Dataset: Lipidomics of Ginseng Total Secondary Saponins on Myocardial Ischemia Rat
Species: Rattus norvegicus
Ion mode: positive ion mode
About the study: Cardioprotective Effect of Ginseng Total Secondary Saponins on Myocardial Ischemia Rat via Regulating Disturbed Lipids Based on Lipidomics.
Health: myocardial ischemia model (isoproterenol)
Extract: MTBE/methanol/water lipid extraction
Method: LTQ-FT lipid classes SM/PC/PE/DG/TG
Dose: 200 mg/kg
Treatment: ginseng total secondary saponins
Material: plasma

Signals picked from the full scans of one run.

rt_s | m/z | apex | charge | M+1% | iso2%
1192 | 990.942 | 3.1e4 | 1 | 58 | -
1195 | 874.786 | 1.5e4 | - | - | -
1198 | 964.928 | 1.6e4 | - | - | -
1218 | 420.259 | 2.1e4 | - | - | -
1218 | 874.786 | 1.5e4 | - | - | -
1225 | 403.233 | 3.1e4 | - | - | -
1226 | 804.546 | 1.5e4 | - | - | -
1227 | 425.215 | 3.4e4 | 1 | 27 | -
1257 | 786.600 | 1.8e4 | - | - | -
1297 | 425.215 | 3.9e4 | - | - | -
1301 | 786.601 | 2.0e4 | - | - | -
1323 | 442.389 | 1.4e4 | - | - | -
1325 | 815.581 | 1.5e4 | - | - | -
1332 | 403.233 | 3.1e4 | - | - | -
1359 | 425.215 | 3.4e4 | - | - | -
1409 | 811.628 | 1.4e4 | - | - | -
1425 | 425.215 | 3.7e4 | - | - | -
